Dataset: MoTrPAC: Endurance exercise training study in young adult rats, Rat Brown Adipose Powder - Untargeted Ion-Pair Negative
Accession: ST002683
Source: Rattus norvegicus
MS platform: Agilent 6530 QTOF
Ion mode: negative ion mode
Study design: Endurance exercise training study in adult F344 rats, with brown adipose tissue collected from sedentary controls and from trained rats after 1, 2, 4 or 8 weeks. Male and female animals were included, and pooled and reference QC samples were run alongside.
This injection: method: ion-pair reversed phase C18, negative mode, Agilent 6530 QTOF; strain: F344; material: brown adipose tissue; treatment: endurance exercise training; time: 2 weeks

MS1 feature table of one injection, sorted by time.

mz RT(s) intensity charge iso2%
756.053 818 3.2e3 - -
726.042 818 3.0e3 - -
748.052 818 3.0e3 - -
766.057 818 3.0e3 - -
758.049 818 2.7e3 - -
788.054 818 2.6e3 - -
664.355 818 2.2e3 - -
448.174 819 1.1e4 - -
694.041 819 3.5e3 - -
734.046 819 3.3e3 - -
812.040 819 2.5e3 - -
765.042 820 4.8e3 - -
589.015 820 3.8e3 - -
571.011 820 3.5e3 - -
430.291 820 3.4e3 - -
728.047 820 3.1e3 - -
690.041 820 3.0e3 - -
744.047 820 3.0e3 - -
529.011 820 2.8e3 - -
686.046 820 2.8e3 - -
826.050 820 2.7e3 - -
778.045 820 2.7e3 - -
768.061 820 2.7e3 - -
525.009 820 2.7e3 - -
756.042 820 2.6e3 - -
780.047 820 2.5e3 - -
362.158 821 9.0e3 - -
1166.696 821 6.1e3 - -
359.184 821 4.7e3 - -
653.024 821 4.1e3 - -
565.012 821 3.1e3 1 -
662.036 821 2.9e3 - -
772.050 821 2.9e3 - -
652.028 821 2.8e3 - -
815.048 821 2.6e3 - -
774.048 821 2.5e3 - -
1081.718 822 7.9e3 - -
731.028 822 4.0e3 - -
722.049 822 3.3e3 - -
648.028 822 2.7e3 - -
732.041 822 2.7e3 - -
658.046 822 2.6e3 - -
625.021 823 3.6e3 - -
500.251 823 3.4e3 - -
642.037 823 3.1e3 - -
786.053 823 2.8e3 - -
758.041 823 2.2e3 - -
699.024 824 4.2e3 1 -
710.045 824 3.4e3 - -
696.040 824 3.1e3 - -
776.055 824 2.5e3 - -
474.998 824 2.3e3 - -
838.060 824 2.3e3 - -
796.048 824 2.3e3 - -
537.343 825 8.7e3 1 -
755.047 825 3.5e3 - -
607.022 825 3.2e3 - -
918.227 825 2.9e3 - -
804.051 825 2.6e3 - -
840.056 825 2.3e3 - -
764.051 825 2.3e3 - -
716.035 825 2.2e3 - -
776.046 825 2.2e3 - -
486.876 826 1.2e4 - -
231.944 826 6.2e3 - -
280.159 826 3.8e3 - -
633.019 826 3.4e3 - -
445.302 826 2.7e3 - -
620.023 826 2.2e3 - -
401.899 827 1.2e4 - -
838.542 827 9.0e3 1 -
525.342 827 5.2e3 - -
515.314 827 4.8e3 - -
782.479 827 4.7e3 - -
796.496 827 4.6e3 - -
141.017 827 3.9e3 - -
621.361 827 3.9e3 - -
799.044 827 2.7e3 - -
555.252 827 2.4e3 - -
760.042 827 2.3e3 - -
794.057 827 2.3e3 - -
848.067 827 2.3e3 - -
517.314 827 2.2e3 - -
712.410 828 3.6e3 - -
689.028 828 2.6e3 - -
539.006 828 2.6e3 - -
680.025 828 2.3e3 - -
762.035 828 2.2e3 - -
540.999 828 2.2e3 - -
868.064 829 4.4e3 - -
323.187 829 4.1e3 - -
472.256 829 2.8e3 - -
802.051 829 2.5e3 - -
682.025 829 2.3e3 - -
964.268 830 6.1e3 1 -
787.043 830 2.4e3 - -
573.004 830 2.3e3 - -
558.325 830 2.3e3 - -
498.291 831 5.6e3 - -
988.266 831 5.2e3 1 -
623.012 831 3.2e3 - -
661.020 831 2.8e3 - -
765.052 831 2.6e3 - -
646.024 831 2.4e3 - -
496.304 832 6.3e3 1 -
514.360 832 3.3e3 - -
563.005 832 2.5e3 - -
758.052 832 2.3e3 - -
287.121 833 1.0e4 - -
742.037 833 2.4e3 - -
808.052 833 2.4e3 - -
854.053 833 2.3e3 - -
492.256 834 3.0e3 - -
475.283 835 7.6e3 - -
426.260 835 4.3e3 - -
538.281 835 2.7e3 - -
499.284 836 1.1e4 1 -
562.278 836 4.1e3 - -
717.023 837 2.3e3 - -
660.191 837 2.2e3 - -
411.249 838 1.1e4 - -
468.258 838 7.1e3 - -
1123.006 838 4.3e3 - -
63.993 838 4.1e3 - -
920.239 839 6.3e3 1 -
401.337 839 3.5e3 - -
467.286 839 2.8e3 - -
1091.042 839 2.6e3 - -
826.030 839 2.2e3 - -
1038.021 840 4.3e3 - -
391.288 840 2.6e3 - -
1023.042 840 2.5e3 - -
1085.057 840 2.4e3 - -
1069.047 840 2.4e3 1 -
942.221 840 2.4e3 - -
1109.060 840 2.4e3 1 -
997.038 840 2.3e3 - -
1045.046 840 2.3e3 1 -
911.762 842 1.0e4 - -
953.043 842 4.4e3 1 -
1107.053 842 3.2e3 - -
1117.049 842 3.2e3 - -
1097.049 842 3.1e3 - -
1163.057 842 3.0e3 - -
1193.056 842 3.0e3 - -
1131.054 842 2.9e3 - -
1167.056 842 2.8e3 - -
100.934 842 2.7e3 - -
1081.043 842 2.7e3 - -
1113.054 842 2.7e3 - -
1099.048 842 2.7e3 - -
1103.052 842 2.6e3 - -
1185.059 842 2.6e3 - -
1075.053 842 2.5e3 - -
1025.046 842 2.5e3 - -
1079.054 842 2.5e3 - -
1129.055 842 2.4e3 1 -
1001.035 842 2.4e3 - -
1059.047 842 2.4e3 - -
1073.051 842 2.3e3 - -
1007.041 842 2.2e3 - -
471.241 843 6.2e3 - -
581.237 843 5.1e3 - -
1134.065 844 2.4e3 - -
401.881 845 1.1e4 - -
1081.667 845 9.3e3 - -
1082.997 845 3.0e3 - -
1022.993 845 3.0e3 - -
1028.991 845 2.8e3 - -
231.934 846 6.0e3 - -
472.238 846 3.4e3 - -
1078.996 846 3.4e3 - -
990.236 846 3.3e3 - -
1016.991 846 2.7e3 - -
1118.997 847 3.9e3 - -
980.984 847 3.9e3 - -
1168.999 847 3.6e3 - -
1112.998 847 3.4e3 - -
1134.999 847 3.4e3 - -
1142.998 847 3.4e3 - -
1090.995 847 3.4e3 - -
1182.998 847 3.3e3 - -
958.990 847 2.4e3 - -
968.986 847 2.4e3 - -
1088.991 848 3.5e3 - -
449.311 848 3.4e3 - -
1068.996 848 3.3e3 - -
1066.994 848 3.3e3 - -
1044.997 848 2.9e3 - -
1039.181 848 2.7e3 - -
494.270 848 2.6e3 - -
918.986 848 2.5e3 - -
131.939 848 2.3e3 - -
825.984 848 2.2e3 - -
868.022 849 5.1e3 - -
1116.996 849 4.0e3 - -
1174.999 849 3.7e3 - -
1111.000 849 3.5e3 - -
1136.996 849 3.5e3 - -
1146.992 849 3.4e3 - -
1106.995 849 3.4e3 - -
1150.998 849 3.3e3 - -
1124.994 849 3.3e3 - -
1094.995 849 3.3e3 - -
1102.994 849 3.2e3 - -
1034.993 849 3.1e3 - -
1020.992 849 2.9e3 - -
295.123 849 2.7e3 - -
938.983 849 2.7e3 - -
994.988 849 2.5e3 - -
976.991 849 2.4e3 - -
1152.021 849 2.4e3 - -
1138.993 850 3.8e3 - -
1086.996 850 3.7e3 - -
1167.000 850 3.6e3 - -
1120.997 850 3.6e3 - -
1070.996 850 3.4e3 - -
1154.997 850 3.3e3 - -
1100.995 850 3.2e3 - -
1046.993 850 3.1e3 - -
1080.992 850 3.1e3 - -
1054.994 850 3.0e3 - -
1060.994 850 2.9e3 - -
1006.991 850 2.8e3 - -
996.989 850 2.8e3 - -
918.978 850 2.7e3 - -
1000.990 850 2.7e3 - -
946.215 850 2.2e3 - -
911.720 851 1.2e4 - -
1166.640 851 7.6e3 - -
1122.967 851 5.4e3 - -
1016.251 851 4.7e3 1 -
1181.001 851 3.9e3 - -
1156.999 851 3.8e3 - -
1165.002 851 3.7e3 - -
1176.999 851 3.6e3 - -
1189.000 851 3.5e3 - -
1076.995 851 3.4e3 - -
1114.994 851 3.3e3 - -
1163.000 851 3.3e3 1 -
1052.995 851 3.2e3 - -
1132.007 851 3.1e3 1 -
1048.994 851 3.1e3 - -
1064.991 852 3.5e3 - -
1193.003 852 3.4e3 - -
1108.996 852 3.4e3 - -
1140.997 852 3.3e3 - -
1040.993 852 2.9e3 - -
1014.989 852 2.9e3 - -
978.990 852 2.9e3 - -
1026.995 852 2.7e3 - -
986.992 852 2.6e3 - -
970.000 852 2.5e3 - -
970.987 852 2.5e3 - -
484.255 853 4.2e3 - -
586.250 853 3.9e3 - -
1038.989 853 3.6e3 - -
1190.999 853 3.5e3 - -
467.264 853 3.4e3 - -
1184.013 853 3.4e3 - -
1098.994 853 3.3e3 - -
553.276 853 3.2e3 - -
694.926 853 2.9e3 - -
1036.996 853 2.9e3 - -
1004.987 853 2.9e3 - -
1042.994 853 2.8e3 - -
994.989 853 2.8e3 - -
1018.992 853 2.8e3 - -
966.988 853 2.2e3 - -
283.124 854 5.0e3 - -
1144.998 854 3.6e3 - -
1104.997 854 3.5e3 - -
1153.001 854 3.4e3 1 -
1158.999 854 3.3e3 - -
1004.000 854 3.3e3 - -
1128.997 854 3.2e3 - -
1120.007 854 3.2e3 - -
1130.999 854 3.2e3 - -
1072.995 854 3.1e3 - -
1195.003 854 3.0e3 1 -
1024.987 854 2.9e3 - -
972.992 854 2.3e3 - -
498.273 854 2.3e3 1 -
583.256 855 3.8e3 - -
1058.992 855 3.4e3 1 -
1030.993 855 3.2e3 - -
1016.002 855 3.1e3 - -
1160.999 855 3.1e3 - -
1032.990 855 3.0e3 - -
1008.990 855 2.8e3 - -
415.334 855 2.7e3 - -
998.993 855 2.6e3 1 -
929.994 855 2.3e3 - -
974.988 855 2.3e3 - -
992.255 856 5.4e3 1 -
1050.995 856 3.4e3 - -
1187.001 856 3.4e3 - -
1126.996 856 3.1e3 - -
1010.991 856 2.9e3 - -
295.215 856 2.7e3 - -
960.989 856 2.2e3 - -
434.268 857 6.2e3 1 -
952.995 857 5.4e3 1 -
1170.011 857 3.8e3 1 -
1148.998 857 3.7e3 1 -
1179.001 857 3.3e3 - -
984.984 857 3.2e3 - -
1112.011 857 3.2e3 - -
1022.003 857 3.0e3 - -
995.993 857 2.9e3 - -
1158.011 857 2.9e3 - -
973.998 857 2.7e3 1 -
516.233 857 2.5e3 - -
972.001 857 2.5e3 - -
932.986 857 2.2e3 - -
1110.007 858 3.5e3 - -
1184.998 858 3.5e3 - -
1173.000 858 3.4e3 - -
1074.996 858 3.4e3 - -
1166.010 858 3.3e3 - -
1156.009 858 3.2e3 - -
989.999 858 3.0e3 1 -
1096.995 858 2.9e3 - -
1014.001 858 2.8e3 - -
266.201 859 5.0e3 - -
1048.004 859 3.7e3 - -
1084.005 859 3.7e3 1 90
1088.007 859 3.6e3 - -
1122.008 859 3.4e3 - -
1196.015 859 3.4e3 - -
1011.999 859 3.4e3 - -
329.194 859 3.4e3 - -
1092.997 859 3.3e3 - -
1080.004 859 3.3e3 - -
1116.007 859 3.1e3 - -
1164.011 859 3.1e3 - -
981.991 859 3.0e3 - -
939.999 859 2.8e3 - -
1018.008 859 2.6e3 - -
1012.988 859 2.5e3 - -
456.289 859 2.5e3 - -
921.997 859 2.3e3 - -
992.987 859 2.3e3 - -
590.287 859 2.2e3 - -
972.232 860 7.8e3 1 18
1037.986 860 5.3e3 - -
527.294 860 4.1e3 - -
1168.010 860 3.7e3 - -
1162.011 860 3.7e3 - -
1090.005 860 3.5e3 - -
1124.006 860 3.2e3 - -
1052.002 860 3.2e3 - -
1100.008 860 3.1e3 - -
1030.003 860 3.1e3 - -
1007.999 860 3.0e3 - -
1170.994 860 3.0e3 - -
1032.002 860 2.9e3 - -
998.001 860 2.8e3 - -
988.990 860 2.7e3 - -
468.265 860 2.6e3 - -
955.996 860 2.5e3 - -
962.991 860 2.3e3 - -
1026.003 861 3.6e3 - -
1020.000 861 3.3e3 - -
1042.001 861 3.3e3 - -
1078.003 861 3.3e3 - -
1074.006 861 3.2e3 - -
1046.005 861 3.1e3 - -
1082.005 861 3.1e3 - -
1172.014 861 2.9e3 - -
1056.004 861 2.8e3 - -
1002.001 861 2.8e3 - -
744.923 861 2.7e3 - -
960.002 861 2.6e3 - -
963.993 861 2.5e3 1 -
937.994 861 2.2e3 - -
572.287 862 6.3e3 1 -
1138.010 862 3.7e3 - -
1192.012 862 3.5e3 - -
1148.011 862 3.5e3 - -
1180.011 862 3.5e3 - -
1134.008 862 3.4e3 - -
1142.010 862 3.2e3 - -
1198.011 862 3.2e3 - -
1064.004 862 3.1e3 - -
1009.999 862 3.0e3 - -
1050.004 862 3.0e3 - -
1128.009 862 2.9e3 - -
985.999 862 2.8e3 - -
538.278 862 2.7e3 - -
350.111 863 9.6e3 - -
520.059 863 4.2e3 - -
435.085 863 4.2e3 - -
307.146 863 3.8e3 - -
1174.010 863 3.7e3 - -
1146.010 863 3.6e3 - -
1054.004 863 3.6e3 - -
1102.006 863 3.6e3 - -
1140.008 863 3.6e3 - -
1044.003 863 3.5e3 - -
